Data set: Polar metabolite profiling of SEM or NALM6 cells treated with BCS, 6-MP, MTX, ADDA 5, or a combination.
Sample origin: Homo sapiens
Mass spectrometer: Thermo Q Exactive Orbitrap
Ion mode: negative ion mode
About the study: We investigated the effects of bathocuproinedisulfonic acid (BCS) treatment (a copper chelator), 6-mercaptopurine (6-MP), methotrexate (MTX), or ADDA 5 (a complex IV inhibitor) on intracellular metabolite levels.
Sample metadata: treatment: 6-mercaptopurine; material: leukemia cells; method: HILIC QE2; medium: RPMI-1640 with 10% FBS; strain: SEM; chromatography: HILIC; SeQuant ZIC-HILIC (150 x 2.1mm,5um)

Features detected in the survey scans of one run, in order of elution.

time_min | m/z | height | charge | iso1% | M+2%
7.72 | 381.079 | 2.2e5 | - | - | -
7.72 | 142.016 | 1.7e5 | - | - | -
7.75 | 335.017 | 1.6e6 | 1 | 17 | -
7.75 | 106.042 | 1.1e6 | - | - | -
7.75 | 83.025 | 9.6e5 | - | - | -
7.75 | 304.036 | 9.4e5 | - | - | -
7.75 | 141.021 | 9.3e5 | - | - | -
7.75 | 259.046 | 8.7e5 | - | - | -
7.75 | 153.021 | 8.0e5 | - | - | -
7.75 | 212.076 | 7.1e5 | - | - | -
7.75 | 255.233 | 7.0e5 | 1 | 25 | -
7.75 | 243.051 | 6.7e5 | 1 | 14 | -
7.75 | 461.075 | 6.2e5 | 1 | 22 | -
7.75 | 192.052 | 5.8e5 | - | - | -
7.75 | 283.264 | 5.1e5 | 1 | 22 | -
7.75 | 233.048 | 5.0e5 | - | - | -
7.75 | 351.012 | 4.8e5 | 1 | 16 | -
7.75 | 127.005 | 4.6e5 | - | - | -
7.75 | 123.016 | 4.6e5 | - | - | -
7.75 | 245.039 | 4.2e5 | 1 | 19 | -
7.75 | 152.037 | 4.1e5 | - | - | -
7.75 | 137.037 | 3.8e5 | - | - | -
7.75 | 168.014 | 3.0e5 | - | - | -
7.75 | 157.125 | 2.8e5 | - | - | -
7.75 | 476.086 | 2.8e5 | - | - | -
7.75 | 230.067 | 2.7e5 | - | - | -
7.75 | 91.030 | 2.7e5 | - | - | -
7.75 | 125.026 | 2.7e5 | - | - | -
7.75 | 479.085 | 2.7e5 | - | - | -
7.75 | 374.078 | 2.6e5 | - | - | -
7.75 | 183.031 | 2.5e5 | - | - | -
7.75 | 407.064 | 2.5e5 | - | - | -
7.75 | 92.025 | 2.3e5 | - | - | -
7.75 | 319.047 | 2.2e5 | - | - | -
7.75 | 322.059 | 2.1e5 | - | - | -
7.75 | 549.987 | 2.0e5 | - | - | -
7.75 | 460.078 | 1.9e5 | - | - | -
7.75 | 587.996 | 1.9e5 | - | - | -
7.75 | 95.025 | 1.8e5 | - | - | -
7.75 | 143.109 | 1.8e5 | - | - | -
7.75 | 96.009 | 1.8e5 | - | - | -
7.75 | 165.068 | 1.7e5 | - | - | -
7.75 | 82.030 | 1.7e5 | - | - | -
7.75 | 219.176 | 1.6e5 | - | - | -
7.77 | 249.062 | 1.7e6 | - | - | -
7.77 | 257.031 | 1.3e6 | 1 | 10 | -
7.77 | 320.043 | 7.4e5 | - | - | -
7.77 | 323.043 | 5.7e5 | 1 | 11 | -
7.77 | 419.065 | 4.7e5 | - | - | -
7.77 | 575.107 | 2.5e5 | - | - | -
7.77 | 389.054 | 2.0e5 | - | - | -
7.77 | 322.047 | 1.7e5 | - | - | -
7.77 | 215.020 | 2.2e5 | - | - | -
7.80 | 138.003 | 2.1e6 | - | - | -
7.80 | 274.000 | 1.5e6 | 1 | 10 | -
7.80 | 124.000 | 1.1e6 | - | - | -
7.80 | 175.026 | 8.1e5 | - | - | -
7.80 | 275.013 | 7.6e5 | - | - | -
7.80 | 245.972 | 7.1e5 | - | - | -
7.80 | 228.013 | 7.0e5 | - | - | -
7.80 | 121.001 | 4.6e5 | - | - | -
7.80 | 321.001 | 2.6e5 | - | - | -
7.80 | 121.042 | 2.4e5 | - | - | -
7.80 | 135.058 | 2.0e5 | - | - | -
7.80 | 165.998 | 2.0e5 | - | - | -
7.80 | 151.053 | 1.9e5 | - | - | -
7.80 | 119.027 | 1.9e5 | - | - | -
7.84 | 395.170 | 1.9e5 | - | - | -
7.85 | 99.009 | 1.9e6 | - | - | -
7.85 | 383.047 | 1.5e6 | 1 | 13 | -
7.85 | 209.031 | 1.4e6 | - | - | -
7.85 | 115.005 | 1.2e6 | - | - | -
7.85 | 233.031 | 1.0e6 | - | - | -
7.85 | 119.036 | 8.0e5 | - | - | -
7.85 | 117.021 | 6.4e5 | - | - | -
7.85 | 103.004 | 6.3e5 | - | - | -
7.85 | 71.014 | 6.2e5 | - | - | -
7.85 | 177.042 | 4.5e5 | - | - | -
7.85 | 100.040 | 4.0e5 | - | - | -
7.85 | 401.058 | 3.6e5 | - | - | -
7.85 | 381.079 | 3.4e5 | - | - | -
7.85 | 189.053 | 3.4e5 | - | - | -
7.85 | 382.063 | 3.3e5 | - | - | -
7.85 | 398.058 | 3.1e5 | - | - | -
7.85 | 151.998 | 3.1e5 | - | - | -
7.85 | 422.004 | 3.0e5 | - | - | -
7.85 | 294.083 | 2.8e5 | - | - | -
7.85 | 325.998 | 1.9e5 | - | - | -
7.85 | 183.042 | 1.8e5 | - | - | -
7.87 | 275.979 | 2.0e6 | - | - | -
7.87 | 273.976 | 2.0e6 | 1 | 15 | 9
7.87 | 181.993 | 1.7e6 | - | - | -
7.87 | 303.975 | 1.3e6 | 1 | 13 | -
7.87 | 109.042 | 1.2e6 | - | - | -
7.87 | 228.013 | 8.6e5 | - | - | -
7.87 | 261.980 | 7.5e5 | - | - | -
7.87 | 232.974 | 7.5e5 | - | - | -
7.87 | 321.985 | 5.9e5 | - | - | -
7.87 | 111.021 | 5.4e5 | - | - | -
7.87 | 242.982 | 5.4e5 | - | - | -
7.87 | 227.005 | 5.3e5 | - | - | -
7.87 | 148.053 | 5.1e5 | - | - | -
7.87 | 125.037 | 5.1e5 | - | - | -
7.87 | 167.006 | 5.0e5 | - | - | -
7.87 | 277.943 | 4.8e5 | - | - | -
7.87 | 233.982 | 4.5e5 | - | - | -
7.87 | 277.995 | 4.1e5 | - | - | -
7.87 | 380.986 | 3.7e5 | - | - | -
7.87 | 362.993 | 3.6e5 | 1 | 16 | -
7.87 | 151.982 | 3.5e5 | - | - | -
7.87 | 185.970 | 3.0e5 | - | - | -
7.87 | 168.985 | 2.8e5 | - | - | -
7.87 | 230.982 | 2.8e5 | - | - | -
7.87 | 394.753 | 2.3e5 | - | - | -
7.87 | 241.021 | 2.3e5 | - | - | -
7.87 | 126.021 | 1.9e5 | - | - | -
7.87 | 164.990 | 1.8e5 | - | - | -
7.89 | 391.033 | 2.8e6 | 1 | 13 | -
7.89 | 390.049 | 1.7e6 | 1 | 11 | -
7.89 | 409.043 | 1.5e6 | 1 | 15 | -
7.89 | 586.993 | 1.4e6 | 1 | 24 | -
7.89 | 406.044 | 1.3e6 | 1 | 14 | 29
7.89 | 403.061 | 9.4e5 | 1 | 21 | 34
7.89 | 505.065 | 7.0e5 | - | - | -
7.89 | 390.037 | 6.9e5 | - | - | -
7.89 | 426.937 | 5.9e5 | - | - | -
7.89 | 293.052 | 5.9e5 | - | - | -
7.89 | 305.051 | 5.9e5 | - | - | -
7.89 | 304.048 | 5.1e5 | - | - | -
7.89 | 382.966 | 5.0e5 | - | - | -
7.89 | 408.060 | 4.8e5 | - | - | -
7.89 | 389.054 | 4.5e5 | - | - | -
7.89 | 625.951 | 4.2e5 | - | - | -
7.89 | 523.075 | 4.1e5 | - | - | -
7.89 | 303.036 | 4.1e5 | - | - | -
7.89 | 504.082 | 4.0e5 | - | - | -
7.89 | 231.051 | 3.9e5 | - | - | -
7.89 | 424.054 | 3.9e5 | - | - | -
7.89 | 377.073 | 3.7e5 | - | - | -
7.89 | 330.046 | 3.6e5 | - | - | -
7.89 | 431.095 | 3.5e5 | 1 | 27 | -
7.89 | 331.048 | 3.4e5 | - | - | -
7.89 | 291.008 | 3.2e5 | 1 | 18 | -
7.89 | 335.062 | 3.1e5 | - | - | -
7.89 | 234.062 | 3.0e5 | - | - | -
7.89 | 479.085 | 2.9e5 | - | - | -
7.89 | 405.047 | 2.9e5 | - | - | -
7.89 | 431.077 | 2.8e5 | - | - | -
7.89 | 364.052 | 2.7e5 | - | - | -
7.89 | 366.987 | 2.6e5 | 1 | 24 | -
7.89 | 493.065 | 2.5e5 | - | - | -
7.89 | 403.033 | 2.5e5 | - | - | -
7.89 | 421.043 | 2.5e5 | - | - | -
7.89 | 485.126 | 2.4e5 | - | - | -
7.89 | 302.052 | 2.3e5 | - | - | -
7.89 | 249.043 | 2.2e5 | - | - | -
7.89 | 410.960 | 2.1e5 | - | - | -
7.89 | 486.110 | 2.1e5 | - | - | -
7.89 | 321.047 | 2.0e5 | - | - | -
7.89 | 229.036 | 2.0e5 | - | - | -
7.89 | 332.062 | 1.9e5 | - | - | -
7.89 | 416.947 | 1.9e5 | - | - | -
7.89 | 272.089 | 1.8e5 | - | - | -
7.89 | 286.057 | 1.8e5 | - | - | -
7.89 | 449.075 | 1.8e5 | - | - | -
7.89 | 425.004 | 1.7e5 | - | - | -
7.89 | 245.031 | 1.7e5 | - | - | -
7.89 | 262.057 | 6.0e5 | - | - | -
7.89 | 357.094 | 3.8e5 | - | - | -
7.89 | 350.054 | 1.9e5 | - | - | -
7.89 | 121.001 | 1.7e5 | - | - | -
7.94 | 87.009 | 2.2e6 | - | - | -
7.94 | 101.025 | 1.9e6 | - | - | -
7.94 | 172.026 | 4.4e5 | - | - | -
7.94 | 117.021 | 4.3e5 | - | - | -
7.94 | 159.031 | 3.2e5 | - | - | -
7.97 | 138.021 | 2.8e6 | - | - | -
7.97 | 308.981 | 2.6e6 | - | - | -
7.97 | 276.987 | 2.3e6 | - | - | -
7.97 | 165.042 | 1.4e6 | - | - | -
7.97 | 182.010 | 1.3e6 | - | - | -
7.97 | 212.076 | 8.2e5 | 1 | 11 | -
7.97 | 201.041 | 6.2e5 | - | - | -
7.97 | 427.054 | 4.4e5 | - | - | -
7.97 | 394.944 | 4.3e5 | - | - | -
7.97 | 168.014 | 4.2e5 | - | - | -
7.97 | 233.048 | 3.4e5 | - | - | -
7.97 | 261.995 | 2.8e5 | - | - | -
7.97 | 213.982 | 2.7e5 | - | - | -
7.97 | 154.964 | 2.5e5 | - | - | -
7.97 | 360.072 | 2.2e5 | 1 | 29 | -
7.97 | 278.983 | 2.1e5 | - | - | -
7.97 | 98.743 | 2.1e5 | - | - | -
7.97 | 262.988 | 1.8e5 | - | - | -
7.97 | 143.109 | 1.8e5 | - | - | -
7.97 | 277.995 | 1.7e5 | - | - | -
8.00 | 135.031 | 2.2e6 | - | - | -
8.00 | 173.010 | 1.8e6 | 1 | 6 | -
8.00 | 143.000 | 3.7e5 | - | - | -
8.00 | 151.998 | 2.1e5 | - | - | -
